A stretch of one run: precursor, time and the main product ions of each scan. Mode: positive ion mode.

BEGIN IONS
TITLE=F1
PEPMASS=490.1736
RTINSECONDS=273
195.035 3
207.032 36
223.060 33
225.045 5
233.082 4
265.020 8
266.995 11
267.004 15
268.980 4
281.051 77
285.007 11
297.082 15
299.057 3
341.088 9
355.072 100
371.096 55
371.111 8
371.131 5
473.149 3
490.180 43
END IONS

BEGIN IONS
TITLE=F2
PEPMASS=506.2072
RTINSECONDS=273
195.030 23
195.036 10
226.950 7
335.184 9
377.090 25
433.151 44
465.190 15
471.346 5
489.220 61
506.213 100
END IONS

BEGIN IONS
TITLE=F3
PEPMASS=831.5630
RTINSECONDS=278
119.084 1
184.073 13
193.142 1
195.034 3
219.174 8
231.176 25
494.266 1
572.265 3
572.285 1
628.334 3
771.479 10
796.552 1
814.422 2
831.557 100
END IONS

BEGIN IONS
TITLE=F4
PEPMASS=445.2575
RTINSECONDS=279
59.065 8
164.982 4
165.092 14
166.094 4
167.074 5
175.141 3
175.152 6
178.999 9
194.996 4
247.068 5
261.071 3
263.057 3
312.295 3
312.303 7
341.969 14
410.341 5
410.367 10
427.248 100
427.269 7
427.339 3
427.362 23
428.378 16
END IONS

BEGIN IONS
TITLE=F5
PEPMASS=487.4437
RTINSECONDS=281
59.064 100
195.031 9
270.242 21
427.248 20
427.268 7
445.354 13
469.361 48
470.444 7
END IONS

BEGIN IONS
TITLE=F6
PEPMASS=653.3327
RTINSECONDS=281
123.041 2
195.038 6
219.174 2
315.160 1
391.102 7
391.125 1
447.179 14
508.461 4
593.270 4
597.140 8
608.316 3
636.299 4
653.329 100
END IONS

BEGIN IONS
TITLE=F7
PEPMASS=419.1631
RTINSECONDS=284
57.073 4
71.088 11
85.103 5
127.151 12
147.110 4
148.121 4
149.024 27
167.034 5
215.143 3
216.143 3
224.060 7
271.209 5
273.223 8
275.166 18
279.119 3
281.123 12
293.169 6
307.121 4
337.185 20
362.087 3
363.108 6
419.164 100
END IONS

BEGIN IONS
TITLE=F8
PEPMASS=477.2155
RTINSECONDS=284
57.073 3
147.116 3
159.081 4
193.045 3
213.163 5
215.142 14
223.052 17
225.071 2
243.175 4
271.204 19
279.115 26
305.033 17
335.177 57
361.096 35
417.159 100
477.217 3
END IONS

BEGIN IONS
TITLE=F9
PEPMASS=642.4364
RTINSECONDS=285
385.293 2
453.124 2
505.351 3
509.185 3
511.194 3
512.191 9
513.199 10
568.254 6
569.258 13
621.331 2
624.305 3
625.318 100
642.427 6
END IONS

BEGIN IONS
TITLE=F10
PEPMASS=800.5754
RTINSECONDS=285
184.073 24
621.308 2
782.562 100
800.571 68
END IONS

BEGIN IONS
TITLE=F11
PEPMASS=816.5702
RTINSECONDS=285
116.968 6
184.072 5
195.036 100
196.039 18
621.304 2
739.237 3
798.544 2
816.569 27
END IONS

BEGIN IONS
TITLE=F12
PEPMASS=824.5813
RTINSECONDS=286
184.072 22
621.311 5
638.327 2
704.299 7
720.284 2
722.309 5
805.601 2
806.562 100
824.570 72
END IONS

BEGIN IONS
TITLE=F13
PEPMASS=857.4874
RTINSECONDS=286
116.968 3
195.037 18
237.083 100
275.082 2
361.098 3
579.267 3
737.245 6
797.424 18
857.487 16
END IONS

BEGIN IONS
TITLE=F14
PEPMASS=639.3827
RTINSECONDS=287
215.142 3
216.146 2
223.051 7
224.055 4
271.205 6
272.209 8
279.114 9
280.117 7
335.177 10
336.180 12
397.060 3
398.063 3
453.121 10
454.125 14
509.183 23
510.186 34
565.246 12
566.248 45
620.316 3
621.308 7
622.309 100
623.945 5
END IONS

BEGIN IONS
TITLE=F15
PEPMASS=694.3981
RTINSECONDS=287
74.098 13
184.071 5
216.144 5
223.050 10
224.052 5
272.207 5
279.112 9
280.118 8
335.180 6
336.188 5
398.068 5
434.154 6
453.122 18
454.126 18
509.182 28
510.182 32
565.242 6
566.251 13
579.532 85
621.310 59
622.310 28
694.394 100
END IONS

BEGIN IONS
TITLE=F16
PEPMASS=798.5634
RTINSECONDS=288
184.073 28
738.259 2
780.549 100
798.558 84
END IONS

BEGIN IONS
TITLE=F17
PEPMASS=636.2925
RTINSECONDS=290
223.048 20
271.208 18
280.116 4
337.156 30
454.107 17
454.133 29
509.169 12
510.189 64
510.203 42
619.299 100
621.291 77
622.276 20
622.306 40
END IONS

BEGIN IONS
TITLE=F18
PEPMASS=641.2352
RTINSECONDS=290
455.128 3
456.132 3
510.187 3
511.189 12
512.192 14
567.250 6
568.256 14
623.315 9
624.318 100
END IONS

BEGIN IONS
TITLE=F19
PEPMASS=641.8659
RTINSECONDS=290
223.051 3
281.120 2
337.177 2
454.128 2
455.130 4
456.133 4
510.188 3
511.188 12
512.192 17
513.199 3
567.252 5
568.256 15
569.261 2
623.327 3
624.317 100
625.317 18
END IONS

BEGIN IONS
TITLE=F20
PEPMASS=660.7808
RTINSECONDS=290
184.075 100
600.435 50
621.318 26
643.448 43
643.460 26
652.254 26
652.270 13
660.781 26
END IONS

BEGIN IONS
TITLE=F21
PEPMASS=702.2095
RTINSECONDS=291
207.031 3
223.062 14
266.999 11
281.051 20
285.004 2
297.082 11
299.057 3
315.093 2
341.015 26
355.069 68
359.029 6
371.100 53
429.087 45
445.118 43
463.127 2
519.143 3
643.286 9
644.289 19
651.128 2
667.175 10
685.169 2
702.212 100
END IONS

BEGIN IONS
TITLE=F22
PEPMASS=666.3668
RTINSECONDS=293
335.176 2
433.152 3
453.121 3
509.184 11
565.246 8
621.309 100
666.366 88
END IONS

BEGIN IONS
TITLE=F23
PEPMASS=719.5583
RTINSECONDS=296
125.000 1
184.073 39
447.332 2
465.343 19
701.556 6
719.566 100
END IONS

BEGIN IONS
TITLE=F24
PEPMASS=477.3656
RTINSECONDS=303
59.064 100
59.084 8
133.089 18
159.082 10
195.029 35
305.041 9
361.094 5
417.131 11
417.154 27
445.378 11
459.354 22
460.275 17
END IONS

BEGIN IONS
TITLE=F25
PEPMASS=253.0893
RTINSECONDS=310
59.063 40
88.938 3
116.968 67
134.978 6
152.988 3
195.036 100
253.090 13
END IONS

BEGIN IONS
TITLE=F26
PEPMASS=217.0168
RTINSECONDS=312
55.058 4
57.938 1
83.051 7
98.975 4
101.063 3
111.046 8
113.060 2
115.962 2
116.952 1
118.084 1
127.071 1
130.905 1
133.974 4
137.060 2
155.070 24
157.019 2
157.975 2
173.082 14
174.966 1
175.985 13
199.099 6
217.018 100
END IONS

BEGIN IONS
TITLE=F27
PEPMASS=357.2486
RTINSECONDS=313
59.061 9
135.118 2
162.945 20
184.072 4
236.233 15
236.976 3
239.137 5
294.204 5
323.324 3
340.357 80
348.246 40
357.245 100
END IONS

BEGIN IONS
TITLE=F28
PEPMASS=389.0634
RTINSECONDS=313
116.968 27
134.980 4
152.989 2
195.036 100
371.054 19
389.063 7
END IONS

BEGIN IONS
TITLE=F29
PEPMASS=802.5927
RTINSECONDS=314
184.073 22
608.460 3
784.582 100
802.591 68
END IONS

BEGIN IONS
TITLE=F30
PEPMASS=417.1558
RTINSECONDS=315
147.113 2
147.121 2
162.947 8
222.016 5
223.051 3
223.058 3
228.998 8
271.206 5
279.111 3
279.132 3
335.172 12
348.242 23
357.250 75
357.752 14
361.086 3
361.101 14
364.292 5
366.255 5
386.772 4
386.790 2
400.271 7
417.158 100
END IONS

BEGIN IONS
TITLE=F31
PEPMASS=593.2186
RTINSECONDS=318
59.063 60
195.037 30
217.019 5
296.293 3
370.248 3
370.756 3
399.274 3
411.039 3
466.051 7
472.946 3
472.971 4
482.070 13
513.401 4
523.124 6
535.332 7
535.369 6
537.138 9
558.458 7
575.208 3
576.455 3
576.470 7
593.216 100
END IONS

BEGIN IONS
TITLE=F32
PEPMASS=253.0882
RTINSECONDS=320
59.063 41
88.937 3
116.969 63
134.977 6
152.988 2
195.037 100
253.092 11
END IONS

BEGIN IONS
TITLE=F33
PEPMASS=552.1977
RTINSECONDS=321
73.049 3
191.004 2
207.032 42
209.013 4
221.087 4
223.064 100
225.044 18
265.020 6
266.997 11
281.051 57
297.083 7
299.058 6
313.114 17
324.988 3
341.019 30
355.070 44
359.035 6
371.099 29
429.088 44
445.119 63
535.170 15
552.199 30
END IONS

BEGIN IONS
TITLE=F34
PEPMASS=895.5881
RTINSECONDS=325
184.073 17
701.556 100
895.585 16
END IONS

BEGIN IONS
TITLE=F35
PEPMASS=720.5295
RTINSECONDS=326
184.072 4
415.179 3
500.485 4
518.491 3
621.344 100
680.420 2
690.995 3
720.536 65
END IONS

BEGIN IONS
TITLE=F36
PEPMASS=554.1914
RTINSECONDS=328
207.032 11
221.085 10
223.064 24
225.061 11
267.000 17
268.997 17
281.053 19
282.053 15
283.048 28
297.083 7
299.082 13
343.014 19
355.070 28
356.068 23
357.068 90
371.102 41
372.102 24
373.101 100
431.089 17
445.118 8
447.119 39
554.196 86
END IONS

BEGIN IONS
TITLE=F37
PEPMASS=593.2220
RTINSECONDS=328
59.062 61
195.033 16
390.979 3
399.253 5
472.969 30
488.971 7
593.226 100
END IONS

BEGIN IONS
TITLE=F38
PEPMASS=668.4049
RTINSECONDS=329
159.080 11
175.015 3
195.033 3
215.143 5
231.077 7
251.099 3
253.122 10
309.182 5
365.251 3
539.250 9
595.318 39
623.313 5
623.348 10
651.379 100
668.407 25
END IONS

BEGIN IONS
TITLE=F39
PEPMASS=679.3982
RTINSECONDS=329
59.063 5
184.073 6
185.076 2
186.078 1
415.181 1
621.350 4
677.236 1
679.390 100
END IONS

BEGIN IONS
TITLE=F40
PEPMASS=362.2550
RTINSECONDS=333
67.054 6
76.045 13
93.072 7
95.092 11
121.098 4
123.114 6
135.116 3
139.110 3
145.101 3
149.125 12
215.180 6
233.188 6
251.198 26
253.218 4
269.207 7
308.218 26
326.229 100
344.232 10
362.259 65
END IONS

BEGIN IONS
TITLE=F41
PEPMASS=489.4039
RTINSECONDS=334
59.063 17
165.094 2
167.071 2
195.034 2
195.040 1
237.081 10
328.249 4
328.265 1
400.987 2
431.355 7
471.307 2
472.337 1
489.401 100
END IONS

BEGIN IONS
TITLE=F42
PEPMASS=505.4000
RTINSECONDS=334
59.062 45
195.043 1
340.861 1
408.354 3
444.981 8
445.369 4
470.366 13
505.400 100
END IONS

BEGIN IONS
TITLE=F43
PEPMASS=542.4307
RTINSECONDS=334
101.059 12
114.066 38
117.094 4
159.104 5
165.089 3
195.033 2
214.986 2
217.109 2
225.005 17
235.024 9
237.052 2
241.001 6
243.015 3
253.043 7
275.193 3
423.348 4
477.281 2
507.314 2
507.336 55
525.328 8
525.352 33
542.427 100
END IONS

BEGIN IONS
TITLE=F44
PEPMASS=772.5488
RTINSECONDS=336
184.074 14
653.473 3
711.537 2
712.538 14
714.487 1
772.546 100
END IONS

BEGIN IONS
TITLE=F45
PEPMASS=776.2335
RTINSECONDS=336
184.072 8
185.078 2
223.063 7
266.999 6
281.050 13
297.083 6
299.060 3
341.020 13
355.070 38
359.029 3
371.101 36
389.110 3
415.036 5
429.089 19
445.117 18
503.107 15
519.136 6
593.448 4
717.419 2
717.441 4
741.190 15
776.230 100
END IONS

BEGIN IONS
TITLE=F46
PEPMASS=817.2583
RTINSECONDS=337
59.063 7
179.109 4
184.073 2
195.034 3
219.177 18
233.189 2
470.240 2
582.353 3
623.409 2
632.335 1
688.390 1
744.458 4
758.418 1
759.569 2
800.495 2
800.511 12
802.520 2
817.256 100
END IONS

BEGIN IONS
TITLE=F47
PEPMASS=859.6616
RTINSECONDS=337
59.062 3
184.073 10
262.050 1
413.261 4
799.466 4
799.533 1
856.753 1
859.663 100
END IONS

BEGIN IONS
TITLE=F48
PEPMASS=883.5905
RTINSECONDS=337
184.074 24
687.319 2
689.558 100
883.588 21
END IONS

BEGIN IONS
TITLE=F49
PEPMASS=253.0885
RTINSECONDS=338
59.063 34
114.955 3
116.968 62
134.978 7
152.989 4
195.036 100
253.091 9
END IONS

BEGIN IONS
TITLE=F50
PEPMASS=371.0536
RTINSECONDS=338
59.063 15
116.966 38
118.984 5
129.052 5
134.983 2
152.982 8
165.853 5
195.033 52
268.259 5
268.939 5
268.956 5
310.974 4
311.004 12
326.306 6
328.996 11
329.012 12
354.371 15
371.054 100
END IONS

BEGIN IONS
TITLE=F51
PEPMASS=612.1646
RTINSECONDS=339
149.043 4
207.032 7
223.065 16
225.044 4
267.012 5
281.050 39
297.080 26
299.057 15
299.076 4
355.067 44
371.103 23
400.979 13
401.003 4
429.064 4
431.086 8
489.055 13
489.084 4
505.086 17
563.079 5
595.133 26
595.155 8
612.162 100
END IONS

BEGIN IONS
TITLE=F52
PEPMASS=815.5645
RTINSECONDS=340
116.967 3
184.070 8
185.072 3
195.035 42
219.175 33
233.191 13
315.007 1
362.181 5
502.338 1
599.510 2
626.508 4
742.459 2
755.520 1
757.518 9
757.555 18
783.998 1
784.517 2
798.512 5
798.549 4
803.521 2
804.567 2
815.559 100
END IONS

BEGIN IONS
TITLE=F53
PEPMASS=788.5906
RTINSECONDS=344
184.073 14
594.484 4
730.536 100
788.591 22
END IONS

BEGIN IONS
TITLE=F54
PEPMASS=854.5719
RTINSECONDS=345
184.073 14
577.518 18
801.543 1
836.626 1
837.546 2
854.569 100
END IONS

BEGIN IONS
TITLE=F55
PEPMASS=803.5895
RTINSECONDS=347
203.142 2
219.175 100
220.178 79
221.181 18
730.470 3
786.532 26
END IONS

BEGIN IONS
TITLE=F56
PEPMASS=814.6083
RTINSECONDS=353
184.073 14
756.553 100
814.605 19
END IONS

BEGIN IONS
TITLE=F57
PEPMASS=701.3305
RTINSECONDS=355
184.074 100
END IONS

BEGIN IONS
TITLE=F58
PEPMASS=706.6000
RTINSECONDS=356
125.000 2
184.074 100
185.077 44
186.078 34
187.080 4
688.566 4
704.320 4
END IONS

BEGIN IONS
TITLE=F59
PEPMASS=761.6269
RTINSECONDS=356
184.073 30
703.573 100
761.620 10
END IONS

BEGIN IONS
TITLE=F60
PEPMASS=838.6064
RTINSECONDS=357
184.073 11
780.550 100
838.604 16
END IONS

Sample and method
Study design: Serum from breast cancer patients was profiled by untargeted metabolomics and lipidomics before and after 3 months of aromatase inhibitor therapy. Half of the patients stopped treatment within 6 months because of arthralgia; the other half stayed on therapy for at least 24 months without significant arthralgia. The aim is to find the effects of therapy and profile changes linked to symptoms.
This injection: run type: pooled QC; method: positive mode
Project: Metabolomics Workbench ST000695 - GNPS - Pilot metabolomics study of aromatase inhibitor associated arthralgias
